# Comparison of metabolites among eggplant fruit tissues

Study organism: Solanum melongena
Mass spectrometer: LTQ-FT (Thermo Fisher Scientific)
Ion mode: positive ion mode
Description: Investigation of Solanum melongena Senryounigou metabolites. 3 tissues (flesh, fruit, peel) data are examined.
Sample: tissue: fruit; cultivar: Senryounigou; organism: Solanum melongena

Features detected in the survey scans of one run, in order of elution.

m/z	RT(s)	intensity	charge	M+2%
502.255	1100	1.1e4	-	-
919.251	1102	1.0e5	1	22
919.194	1102	1.6e4	1	15
459.612	1102	6.1e3	-	-
459.619	1102	4.7e3	-	-
235.180	1104	1.0e4	-	-
472.245	1106	9.6e3	-	-
441.103	1108	7.9e3	1	-
937.262	1116	8.0e3	1	-
473.166	1118	7.8e3	1	-
490.192	1118	5.1e3	-	-
1227.390	1124	3.6e3	-	-
1155.369	1133	1.3e4	1	-
1069.028	1141	7.5e3	3	-
406.114	1143	2.0e4	1	-
1227.391	1143	1.1e4	1	18
803.203	1143	4.3e3	1	-
406.119	1143	3.6e3	-	-
707.182	1150	6.8e3	-	-
965.258	1150	5.2e3	-	-
900.496	1153	3.0e4	1	-
235.181	1153	9.9e3	-	-
617.235	1153	5.5e3	-	-
339.107	1169	1.3e4	-	-
721.198	1172	3.7e3	-	-
884.500	1177	9.4e4	1	13
235.180	1177	1.1e4	-	-
811.230	1177	4.5e3	-	-
442.238	1177	4.2e3	-	-
1299.329	1184	8.4e3	1	36
785.121	1192	6.1e3	-	-
1227.392	1195	4.2e3	-	-
707.181	1200	8.4e3	1	-
724.209	1200	4.0e3	1	-
369.118	1203	4.0e4	1	-
369.109	1203	8.4e3	-	-
754.256	1203	7.7e3	-	-
456.186	1203	5.5e3	-	-
370.121	1203	5.0e3	-	-
1213.375	1203	4.9e3	1	-
386.145	1203	4.9e3	-	-
709.745	1213	5.4e3	2	-
970.502	1218	1.5e4	1	-
1241.322	1218	9.6e3	1	-
1299.329	1224	2.0e4	1	34
1348.380	1224	6.3e3	-	-
235.181	1232	1.0e4	-	-
235.180	1238	1.1e4	-	-
1227.390	1238	1.1e4	-	-
600.328	1240	6.3e3	1	-
380.032	1253	7.7e3	-	-
1299.329	1256	1.1e4	1	-
595.166	1258	2.4e4	-	-
235.181	1274	9.7e3	-	-
235.180	1279	1.2e4	-	-
878.454	1281	2.1e4	1	-
862.459	1301	1.8e5	1	11
431.217	1301	8.2e3	2	-
431.230	1301	6.7e3	-	-
431.224	1301	6.3e3	2	-
235.182	1313	1.0e4	-	-
517.117	1326	7.6e3	1	-
517.153	1326	7.4e3	1	-
499.123	1326	7.3e3	-	-
1050.286	1326	4.7e3	-	-
258.565	1326	4.1e3	-	-
517.134	1328	7.6e4	1	4
609.217	1328	4.0e3	-	-
884.499	1330	5.2e5	1	14
722.447	1330	3.4e4	1	-
442.238	1330	2.9e4	2	-
442.245	1330	2.1e4	2	-
885.555	1330	1.8e4	1	-
442.252	1330	1.7e4	2	-
576.390	1330	1.6e4	-	-
235.180	1330	1.4e4	-	-
442.220	1330	7.0e3	-	-
442.226	1330	5.7e3	-	-
442.214	1330	5.2e3	-	-
442.265	1330	4.6e3	-	-
885.614	1330	4.6e3	-	-
442.272	1330	4.1e3	-	-
885.537	1331	1.8e4	1	-
885.583	1331	6.5e3	-	-
1000.548	1333	3.0e4	1	20
948.459	1340	7.7e4	1	14
949.497	1340	4.9e3	-	-
1029.526	1348	5.4e3	-	-
1082.574	1350	2.3e4	1	-
1047.467	1350	1.4e4	1	-
1047.580	1350	8.3e3	-	-
1047.611	1350	8.0e3	1	-
1047.431	1350	7.1e3	1	-
1047.393	1350	6.8e3	-	-
1047.537	1352	1.2e5	1	19
885.485	1352	9.2e3	1	-
235.180	1354	1.6e4	-	-
976.041	1354	1.0e4	-	-
811.419	1354	9.5e3	-	-
868.238	1354	7.5e3	1	-
871.491	1354	6.9e3	-	-
289.486	1354	5.2e3	-	-
869.660	1354	4.8e3	-	-
722.485	1354	3.6e3	-	-
868.504	1356	1.3e6	1	19
868.529	1356	2.4e5	1	8
434.241	1356	4.9e4	2	-
576.389	1356	3.1e4	1	-
434.247	1356	2.9e4	2	-
434.255	1356	2.7e4	2	-
722.447	1356	2.5e4	1	-
869.008	1356	2.5e4	-	-
434.251	1356	2.0e4	2	-
434.223	1356	1.9e4	2	-
434.217	1356	1.6e4	2	-
434.267	1356	1.6e4	2	-
434.754	1356	1.2e4	2	-
434.229	1356	1.0e4	2	-
434.262	1356	9.7e3	2	-
289.490	1356	8.7e3	-	-
289.503	1356	7.5e3	-	-
434.208	1356	7.0e3	2	-
289.495	1356	6.0e3	-	-
289.499	1356	6.0e3	-	-
869.638	1356	5.9e3	-	-
869.283	1356	4.6e3	3	-
434.236	1357	1.1e4	2	-
1103.705	1361	3.9e3	-	-
1067.583	1363	1.8e4	-	-
235.180	1363	1.4e4	1	-
380.032	1365	9.4e3	-	-
885.485	1365	8.0e3	1	-
515.738	1365	5.7e3	2	-
343.837	1365	5.7e3	3	-
516.292	1365	4.4e3	-	-
344.183	1365	3.9e3	-	-
1032.089	1365	3.7e3	-	-
1031.543	1367	6.6e5	1	18
1031.580	1367	9.8e4	1	13
515.755	1367	3.2e4	2	-
515.764	1367	2.9e4	2	-
515.773	1367	2.4e4	2	-
1033.517	1367	1.4e4	-	-
378.035	1367	1.3e4	-	-
515.791	1367	1.0e4	2	-
343.849	1367	9.6e3	3	-
515.729	1367	6.3e3	2	-
1032.690	1367	6.2e3	-	-
343.852	1367	6.0e3	3	-
1031.269	1367	4.9e3	2	-
343.833	1367	4.8e3	3	-
515.720	1367	4.6e3	2	-
1040.057	1367	4.5e3	2	-
515.781	1367	4.4e3	2	-
1032.723	1367	4.2e3	1	-
1048.571	1367	3.6e3	1	-
1067.082	1368	7.1e3	-	-
1068.588	1368	5.0e3	-	-
739.427	1368	4.2e3	1	-
1031.231	1368	3.8e3	2	-
1066.580	1370	2.9e4	-	-
1066.505	1370	4.2e3	-	-
609.281	1387	3.5e4	1	-
380.032	1387	9.7e3	-	-
954.528	1390	4.0e4	1	-
955.532	1390	2.3e4	-	-
810.917	1390	1.7e4	-	-
1102.702	1390	8.4e3	-	-
1140.657	1390	6.4e3	-	-
379.038	1390	3.9e3	-	-
954.505	1391	5.1e5	1	16
477.239	1391	1.9e4	2	-
235.180	1391	1.4e4	-	-
477.256	1391	1.4e4	-	-
477.246	1391	1.1e4	-	-
477.232	1391	6.6e3	-	-
477.218	1391	5.6e3	2	-
477.264	1391	4.3e3	-	-
576.390	1391	4.2e3	-	-
235.181	1395	1.2e4	-	-
885.485	1395	5.8e3	1	-
1117.543	1405	2.6e5	1	19
1118.046	1405	3.7e4	-	-
1117.590	1405	3.3e4	1	18
1117.630	1405	3.2e4	1	10
1152.581	1405	2.9e4	1	19
558.753	1405	1.5e4	2	-
558.763	1405	1.3e4	2	-
558.773	1405	7.2e3	-	-
1153.081	1405	7.0e3	-	-
1126.054	1405	4.9e3	2	-
1117.339	1405	4.7e3	3	-
1152.491	1405	3.8e3	1	-
1117.511	1407	5.6e4	-	-
1117.467	1407	1.2e4	-	-
1118.687	1407	7.3e3	1	17
1045.558	1428	8.0e3	1	17
235.181	1431	1.1e4	1	-
753.406	1433	4.5e3	-	-
235.181	1446	1.1e4	-	-
235.181	1475	1.2e4	-	-
1013.367	1475	4.5e3	-	-
224.186	1493	4.9e3	-	-
235.180	1496	1.3e4	1	-
609.255	1498	4.2e3	-	-
810.415	1506	1.9e4	-	-
1015.382	1522	6.0e3	1	15
380.032	1533	9.7e3	-	-
380.032	1555	9.1e3	-	-
380.032	1567	8.9e3	-	-
235.180	1575	1.4e4	-	-
796.475	1583	5.4e3	1	-
600.295	1599	2.1e4	-	-
600.302	1599	7.0e3	-	-
600.271	1599	4.2e3	-	-
680.328	1609	5.6e3	1	-
522.356	1619	4.1e3	-	-
235.180	1621	1.5e4	-	-
625.276	1633	6.1e3	-	-
379.039	1633	4.1e3	-	-
380.032	1635	1.0e4	-	-
680.328	1638	6.4e3	-	-
663.301	1638	4.3e3	1	-
496.307	1640	4.0e3	-	-
235.180	1645	1.3e4	1	-
602.311	1645	8.7e3	-	-
496.315	1656	3.8e3	-	-
235.180	1659	1.4e4	-	-
496.323	1661	6.1e3	-	-
602.311	1663	1.7e4	1	-
496.339	1666	2.4e4	-	-
497.343	1666	1.8e4	-	-
496.307	1666	4.1e3	-	-
682.344	1666	4.0e3	-	-
666.321	1668	5.1e3	-	-
796.475	1668	4.3e3	1	-
647.307	1668	4.3e3	-	-
609.295	1682	3.9e3	-	-
524.382	1691	4.0e3	1	-
665.317	1693	1.5e4	1	-
682.343	1693	6.1e3	-	-
235.180	1698	1.3e4	-	-
482.324	1700	4.9e3	-	-
726.392	1707	4.1e3	-	-
1101.698	1710	1.2e4	-	-
524.372	1717	2.3e4	1	-
235.180	1725	1.5e4	-	-
568.325	1730	4.9e3	-	-
235.181	1735	1.2e4	-	-
508.267	1746	4.0e3	-	-
235.181	1783	1.3e4	1	-
235.180	1796	1.4e4	-	-
550.314	1799	8.9e3	1	-
679.333	1807	1.3e4	1	14
696.359	1807	9.3e3	1	-
235.180	1821	1.5e4	-	-
235.181	1826	1.2e4	-	-
510.283	1826	3.7e3	-	-
696.359	1842	3.5e3	1	-
235.180	1845	1.4e4	-	-
376.038	1853	1.8e4	-	-
380.032	1856	9.5e3	-	-
680.328	1881	5.0e3	-	-
540.947	1881	3.8e3	-	-
663.301	1883	4.3e3	1	-
235.180	1891	1.4e4	-	-
552.330	1891	1.3e4	1	-
269.070	1893	7.7e3	-	-
269.080	1898	9.9e4	1	-
537.155	1898	6.9e4	1	-
269.076	1898	2.3e4	1	-
269.077	1898	1.3e4	1	-
537.135	1898	1.2e4	1	-
646.110	1898	1.1e4	1	37
316.284	1898	7.2e3	-	-
134.539	1898	7.0e3	-	-
644.111	1898	4.9e3	1	-
268.572	1898	4.3e3	-	-
982.626	1898	4.2e3	-	-
134.540	1898	3.9e3	-	-
584.359	1900	3.9e4	1	-
270.084	1900	3.2e4	-	-
877.355	1900	2.0e4	1	-
269.084	1900	1.9e4	1	-
269.071	1900	1.5e4	1	-
269.073	1900	1.3e4	1	-
269.086	1900	1.2e4	-	-
537.166	1900	8.3e3	1	-
269.088	1900	6.5e3	-	-
584.371	1900	6.1e3	-	-
584.335	1900	4.9e3	-	-
270.079	1900	4.9e3	-	-
134.539	1902	7.2e3	-	-
235.180	1914	1.4e4	-	-
552.330	1916	8.0e3	-	-
680.328	1924	5.1e3	1	-
663.301	1924	4.0e3	-	-
485.287	1927	4.1e3	-	-
235.180	1940	1.5e4	1	-
540.612	1940	3.7e3	-	-
665.317	1968	1.3e4	1	9
682.343	1971	4.6e3	-	-
235.181	1979	1.2e4	-	-
318.300	1979	4.4e3	-	-
235.180	1995	1.6e4	-	-
235.181	2017	1.4e4	-	-
694.401	2022	3.6e4	1	9
677.374	2022	3.5e4	1	-
659.364	2022	1.6e4	1	-
497.311	2022	8.3e3	-	-
677.343	2022	6.1e3	1	-
694.368	2022	5.7e3	1	-
515.322	2022	5.4e3	-	-
404.207	2025	5.7e3	-	-
266.234	2027	6.7e3	-	-
249.206	2027	4.1e3	-	-
764.209	2027	3.9e3	-	-
665.317	2030	1.4e4	1	-
235.181	2032	1.5e4	-	-
266.232	2032	6.0e3	-	-
682.344	2032	5.2e3	-	-
694.401	2064	9.0e3	1	-
677.374	2064	4.8e3	-	-
714.552	2078	4.5e4	1	-
380.032	2078	9.1e3	-	-
469.354	2083	3.7e3	-	-
235.181	2086	1.4e4	-	-
476.294	2099	1.0e4	1	-
1189.822	2099	3.8e3	1	-
476.277	2101	1.1e5	1	3
476.261	2101	1.7e4	1	-
476.286	2101	1.4e4	-	-
951.547	2101	7.3e3	-	-
520.267	2101	7.0e3	1	-
238.136	2101	5.7e3	-	-
238.135	2103	5.0e3	-	-
378.038	2105	3.7e3	-	-
577.278	2110	3.8e3	-	-
595.288	2113	9.5e3	1	-
612.315	2113	4.8e3	1	-
715.521	2113	3.7e3	-	-
716.559	2121	6.4e3	-	-
714.572	2121	4.2e3	-	-
235.180	2124	1.6e4	-	-
485.287	2124	9.8e3	1	-
714.517	2124	7.1e3	-	-
714.483	2129	4.7e3	-	-
1118.690	2131	5.3e3	-	-
235.180	2137	1.6e4	1	-
378.035	2137	1.4e4	-	-
380.032	2137	9.1e3	-	-
833.518	2139	3.8e3	-	-
476.277	2141	2.2e4	1	-
714.501	2149	4.2e3	-	-
696.417	2152	2.3e4	1	-
679.391	2152	2.2e4	1	-
661.380	2152	9.0e3	-	-
235.180	2176	1.6e4	-	-
609.281	2184	3.3e4	-	-
235.180	2190	1.6e4	1	-
378.035	2192	1.3e4	-	-
235.181	2215	1.3e4	-	-
518.324	2234	3.5e5	1	3
1035.640	2234	2.8e4	1	12
259.158	2234	1.4e4	2	-
259.160	2234	1.4e4	2	-
259.163	2234	1.1e4	2	-
259.167	2234	3.8e3	-	-
239.142	2248	8.9e3	2	-
332.280	2248	6.2e3	-	-
479.265	2248	3.8e3	-	-
1191.836	2251	3.7e3	1	-
478.292	2253	3.4e5	1	2
478.277	2253	4.5e4	1	-
955.579	2253	3.4e4	1	21
239.143	2253	1.8e4	2	-
479.280	2253	1.0e4	-	-
239.147	2253	9.8e3	2	-
380.032	2253	9.6e3	-	-
1432.864	2253	3.6e3	-	-
1118.722	2255	2.4e4	1	-
478.270	2255	2.3e4	1	-
239.145	2255	9.6e3	2	-
955.599	2255	5.7e3	-	-
955.519	2255	5.3e3	1	-
478.249	2255	5.1e3	1	-
955.458	2255	4.2e3	-	-
478.244	2255	3.7e3	-	-
239.149	2255	3.6e3	2	-
1102.702	2257	8.5e3	-	-
610.284	2257	8.0e3	-	-
376.306	2257	4.2e3	-	-
235.180	2263	1.6e4	1	-
522.283	2268	1.2e4	1	-
522.288	2271	5.7e3	-	-
235.181	2279	1.5e4	1	-
518.324	2284	7.3e4	1	3
497.311	2288	3.1e4	1	-
515.322	2288	1.6e4	1	-
532.348	2288	1.5e4	1	-
